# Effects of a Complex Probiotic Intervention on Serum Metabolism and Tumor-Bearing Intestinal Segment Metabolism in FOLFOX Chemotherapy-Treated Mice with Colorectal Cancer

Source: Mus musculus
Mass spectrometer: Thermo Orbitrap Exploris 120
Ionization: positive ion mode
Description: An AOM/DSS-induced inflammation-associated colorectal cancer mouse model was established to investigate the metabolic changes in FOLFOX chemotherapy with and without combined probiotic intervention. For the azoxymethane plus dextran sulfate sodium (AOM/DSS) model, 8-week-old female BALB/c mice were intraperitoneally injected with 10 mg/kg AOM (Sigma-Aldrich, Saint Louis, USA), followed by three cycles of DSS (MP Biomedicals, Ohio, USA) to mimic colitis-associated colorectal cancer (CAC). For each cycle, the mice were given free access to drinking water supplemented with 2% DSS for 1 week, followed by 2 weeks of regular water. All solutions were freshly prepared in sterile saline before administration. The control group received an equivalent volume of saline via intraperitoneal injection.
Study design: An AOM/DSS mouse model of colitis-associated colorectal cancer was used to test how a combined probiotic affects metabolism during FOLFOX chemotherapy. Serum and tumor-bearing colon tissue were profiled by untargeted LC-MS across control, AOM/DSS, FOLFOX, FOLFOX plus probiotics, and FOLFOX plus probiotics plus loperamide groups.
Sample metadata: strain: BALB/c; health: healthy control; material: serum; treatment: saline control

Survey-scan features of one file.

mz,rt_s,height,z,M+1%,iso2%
74.096,14,1.8e7,-,-,-
255.065,14,1.4e7,1,16,-
285.076,14,3.6e6,-,-,-
702.214,15,4.1e7,-,-,-
628.196,15,3.8e7,1,57,43
663.454,15,3.7e7,1,45,-
680.481,15,2.8e7,1,45,-
134.060,15,1.9e7,1,8,-
554.176,15,1.7e7,-,-,-
536.166,15,1.4e7,1,45,-
736.544,15,1.3e7,1,55,-
371.102,15,1.2e7,-,-,-
708.512,15,9.9e6,-,-,-
610.185,15,9.8e6,1,48,26
705.213,15,9.0e6,-,-,-
576.466,15,5.5e6,-,-,-
590.482,15,5.3e6,-,-,-
684.204,15,4.8e6,1,59,30
429.373,16,7.8e7,-,-,-
430.379,16,4.6e7,1,23,-
636.557,16,4.6e7,1,41,-
369.352,16,4.2e7,1,31,4
634.541,16,3.7e7,1,42,-
896.770,16,3.1e7,1,63,-
898.785,16,2.6e7,1,54,-
872.770,16,2.2e7,1,58,-
445.368,16,2.0e7,1,29,-
610.541,16,1.9e7,1,38,-
446.399,16,1.8e7,-,-,-
638.572,16,1.6e7,1,39,-
658.541,16,1.4e7,1,40,-
920.770,16,1.2e7,1,67,-
682.541,16,1.2e7,1,50,-
894.755,16,1.1e7,1,61,-
870.755,16,1.1e7,1,54,-
684.556,16,1.0e7,1,43,-
660.556,16,9.1e6,1,42,-
922.784,16,8.5e6,1,55,-
655.316,16,6.8e6,1,39,-
946.785,16,6.6e6,1,65,-
604.461,16,6.3e6,-,-,-
662.572,16,5.6e6,-,-,-
944.771,16,5.5e6,1,66,-
632.526,16,5.1e6,-,-,-
846.755,16,4.3e6,1,46,-
686.571,16,3.7e6,-,-,-
914.781,16,3.6e6,-,-,-
672.343,16,3.4e6,-,-,-
338.342,17,1.5e8,-,-,-
282.279,17,5.8e7,-,-,-
399.326,17,4.3e7,-,-,-
538.520,17,2.5e7,1,38,-
354.337,17,2.2e7,-,-,-
352.321,17,1.6e7,-,-,-
520.509,17,1.4e7,-,-,-
415.212,17,7.8e8,1,27,-
460.270,17,1.6e8,1,28,-
432.238,17,1.1e8,1,26,-
453.168,17,3.3e7,-,-,-
280.264,17,2.8e7,-,-,-
488.301,17,2.0e7,-,-,-
336.326,17,1.7e7,-,-,-
294.243,17,8.8e6,-,-,-
620.492,17,5.7e6,1,37,-
228.196,18,4.2e6,-,-,-
758.570,19,1.6e9,1,48,29
782.570,19,6.5e8,1,50,-
806.569,19,3.4e8,1,50,-
810.600,19,3.4e8,1,50,25
784.583,19,3.3e8,1,43,-
834.600,19,9.2e7,1,53,21
832.584,19,3.5e7,1,51,-
756.554,19,2.2e7,1,44,-
796.585,19,1.8e7,1,47,-
768.590,19,1.5e7,1,45,16
794.606,19,1.2e7,1,49,-
766.574,19,9.4e6,1,44,-
792.590,19,7.9e6,1,53,-
732.553,19,7.7e6,-,-,-
796.622,19,7.2e6,-,-,-
830.568,19,5.9e6,1,71,-
87.288,19,5.8e6,-,-,-
818.605,19,5.7e6,-,-,-
744.591,19,5.6e6,-,-,-
820.583,19,5.5e6,1,73,-
184.073,19,4.3e6,-,-,-
790.573,19,3.6e6,-,-,-
748.528,19,3.4e6,1,45,-
786.601,19,7.5e8,1,48,17
772.585,19,4.5e7,1,45,22
734.570,19,3.3e7,1,45,-
780.552,19,2.7e7,1,54,-
800.616,19,2.5e7,1,47,-
796.526,19,9.5e6,-,-,-
804.552,19,8.7e6,-,-,-
746.606,19,7.4e6,-,-,-
824.615,19,6.6e6,1,55,-
744.553,19,5.8e6,-,-,-
820.623,19,5.4e6,1,32,-
778.574,19,3.8e6,1,62,-
